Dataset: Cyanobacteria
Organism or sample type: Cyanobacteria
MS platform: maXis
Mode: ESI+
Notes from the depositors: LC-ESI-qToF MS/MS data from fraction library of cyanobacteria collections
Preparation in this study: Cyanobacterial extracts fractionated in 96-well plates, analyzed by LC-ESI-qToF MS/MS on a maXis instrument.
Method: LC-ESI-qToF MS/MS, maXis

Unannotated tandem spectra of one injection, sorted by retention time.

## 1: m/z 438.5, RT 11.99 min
strong (>30%): 438.5
medium (5-30%): 215.1 305.2 371.2 372.2 438.3 438.6
weak (<5%): 436.2

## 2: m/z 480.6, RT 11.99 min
strong (>30%): 480.5
medium (5-30%): 148.8 186.1 226.9 242.2 254.3 340.9 441.3 478.5 478.5 480.8
weak (<5%): 442.3

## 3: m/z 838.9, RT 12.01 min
strong (>30%): 226.9 566.9 634.9 702.9
medium (5-30%): 159.0 203.0 294.9 298.0 362.9 430.9 431.9 498.9 567.9 583.2 635.9 770.8 772.8 838.8

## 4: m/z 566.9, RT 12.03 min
strong (>30%): 159.0 226.9 294.9 362.9 430.9
medium (5-30%): 88.5 157.3 226.8 227.0 254.3 266.8 284.3 295.0 363.9 493.5 521.6 566.6 566.6

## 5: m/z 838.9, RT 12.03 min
strong (>30%): 226.9
medium (5-30%): 159.0 362.9 430.9 564.9 566.9 583.3 585.4 634.9 702.9
weak (<5%): 261.1 278.7 293.0 369.2 498.9 567.9 567.9 770.9

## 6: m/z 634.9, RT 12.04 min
strong (>30%): 159.0 226.9 362.9 430.9 498.9
medium (5-30%): 69.9 77.0 229.6 254.3 282.3 283.3 294.9 366.4 431.9 432.9 536.6 536.6 589.5

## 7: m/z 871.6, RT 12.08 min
strong (>30%): 226.9 430.9 533.3 566.9 593.3
medium (5-30%): 159.0 175.0 227.9 362.9 464.9 567.9 592.3 594.3 601.9 634.9 868.6 871.6 871.7

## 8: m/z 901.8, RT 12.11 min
strong (>30%): 226.9 362.9 430.9 770.8
medium (5-30%): 159.0 217.1 294.9 340.2 354.9 424.9 498.9 566.9 634.9 702.9 838.8 897.6 899.7 899.7

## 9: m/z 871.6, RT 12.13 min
strong (>30%): 226.9
medium (5-30%): 159.0 242.9 362.9 363.9 430.9 431.9 498.9 533.3 566.9 577.5 592.3 593.3 594.3 634.9 770.9 871.6 871.7

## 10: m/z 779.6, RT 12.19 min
strong (>30%): 779.6
medium (5-30%): 159.0 181.1 185.0 227.0 243.1 294.9 362.9 388.8 497.3 498.3 508.9 523.3 711.5 759.6 775.9 777.5 777.7

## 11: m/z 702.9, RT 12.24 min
strong (>30%): 159.0 227.0 362.9 430.9
medium (5-30%): 69.9 160.0 294.9 310.9 336.9 351.0 426.8 474.9 498.9 566.9 567.9 699.6 699.7 702.5

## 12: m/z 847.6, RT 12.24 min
strong (>30%): 779.6 780.6
medium (5-30%): 159.0 184.1 227.0 231.1 308.9 339.3 362.9 371.2 430.9 488.8 497.3 498.9 523.3 524.8 781.6 801.5

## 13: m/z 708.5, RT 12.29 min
strong (>30%): 439.2 495.3 496.3 551.3 663.5 664.5 708.5
medium (5-30%): 90.7 202.5 319.2 383.1 440.2 497.3 552.3 607.4 665.5 705.1 706.5

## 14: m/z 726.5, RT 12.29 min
strong (>30%): 685.4 686.4
medium (5-30%): 687.4
weak (<5%): 688.4 726.5

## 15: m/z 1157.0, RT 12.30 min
strong (>30%): 494.6 495.6
medium (5-30%): 207.1 226.9 362.9 363.4 405.1 430.9 496.6 497.6 527.2 675.4 686.4 828.8 883.1 914.9 930.3 1157.0

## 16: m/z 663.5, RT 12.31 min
strong (>30%): 362.9 430.9 439.2 495.3 663.5
medium (5-30%): 159.0 227.0 294.9 383.1 440.2 496.3 510.6 511.6 551.3 607.4 608.4 638.9 661.5

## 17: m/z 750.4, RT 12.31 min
strong (>30%): 685.4 686.4 709.4 710.4 711.4
medium (5-30%): 229.0 670.8 687.4 693.3 694.4 710.3 712.4 713.4 726.5 727.5 746.8 747.9 750.4

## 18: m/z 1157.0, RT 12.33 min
strong (>30%): 494.6
medium (5-30%): 227.0 362.9 430.9 491.3 495.6 496.6 498.9 1157.0
weak (<5%): 267.1 294.9 460.9 489.3 537.3 665.5 686.5 889.3 1038.3

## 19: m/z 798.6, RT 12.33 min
strong (>30%): 136.1
medium (5-30%): 72.4 134.1 136.1 137.1 139.1 141.1 159.0 227.0 305.1 362.9 390.9 430.9 477.1 498.9 634.9 685.4 798.6

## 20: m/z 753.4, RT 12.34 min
strong (>30%): 685.4 686.4 709.4 710.4 711.4
medium (5-30%): 687.4 695.3 712.4 713.4 753.4
weak (<5%): 226.9 693.3 726.5 727.5 750.4 751.4 751.6 753.6

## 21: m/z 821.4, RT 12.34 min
strong (>30%): 685.4 686.4
medium (5-30%): 154.1 156.1 159.0 161.1 163.1 227.0 344.9 362.9 391.0 549.5 687.4 690.2 726.5 818.6 819.6 821.4

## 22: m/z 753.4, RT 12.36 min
strong (>30%): 685.4 686.4 709.4 710.4 711.4 712.4
medium (5-30%): 226.9 687.4 688.4 693.3 695.3 726.5 750.4 751.4 753.4
weak (<5%): 189.0 624.8 710.5

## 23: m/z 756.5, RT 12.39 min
strong (>30%): 685.4 686.4 711.4 712.4 713.4
medium (5-30%): 226.9 362.9 524.2 528.8 554.8 670.5 687.4 695.3 711.3 714.4 727.4 754.4 756.5

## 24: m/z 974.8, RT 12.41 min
strong (>30%): 226.9 362.9
medium (5-30%): 231.8 294.9 307.1 309.1 316.3 430.9 456.9 475.7 634.9 685.4 702.9 703.0 770.8 771.9 838.8 872.8

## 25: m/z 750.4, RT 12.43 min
strong (>30%): 709.4 710.4 711.4
medium (5-30%): 712.4 750.4
weak (<5%): 685.4 693.3 713.4

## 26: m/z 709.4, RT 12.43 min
strong (>30%): 495.3 496.3 551.3 663.5 709.5
medium (5-30%): 147.1 159.0 227.0 439.2 440.2 495.6 552.3 583.9 607.4 608.4 664.5 665.5 669.8

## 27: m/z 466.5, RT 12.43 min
strong (>30%): 466.5
medium (5-30%): 226.9 466.6
weak (<5%): 159.0 200.2 210.0 242.3 263.1 294.9 430.9 463.4 466.7 466.8

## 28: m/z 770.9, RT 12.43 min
strong (>30%): 159.0 227.0 430.9
medium (5-30%): 108.1 147.1 228.0 294.9 362.9 401.2 417.0 431.9 473.1 498.9 566.9 567.9 634.9 702.9 705.4

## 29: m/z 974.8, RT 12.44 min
strong (>30%): 227.0 362.9 430.9
medium (5-30%): 159.0 189.4 270.0 307.2 467.5 496.6 498.9 702.9 704.9 722.5 770.8 771.9 838.8 839.8 970.8

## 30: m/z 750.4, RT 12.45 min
strong (>30%): 709.4 710.4 711.4
medium (5-30%): 712.4 750.4
weak (<5%): 226.9 653.3 685.4 693.3 694.4 695.3 713.4

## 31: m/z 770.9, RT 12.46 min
strong (>30%): 227.0 498.9
medium (5-30%): 159.0 345.2 362.9 417.0 430.9 431.9 473.1 499.9 500.9 566.9 567.9 634.9 702.9
weak (<5%): 147.1 161.1 294.9

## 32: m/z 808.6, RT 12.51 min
strong (>30%): 146.1
medium (5-30%): 147.1 159.0 227.0 242.9 294.9 362.9 370.9 378.9 430.9 431.9 498.9 601.2 709.4 743.4 782.8 808.4 808.6

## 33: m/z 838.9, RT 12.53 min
strong (>30%): 227.0 362.9 430.9 566.9 634.9 702.9
medium (5-30%): 159.0 228.0 294.9 431.9 498.9 499.9 567.9 585.5 585.5 635.9 704.9 770.9
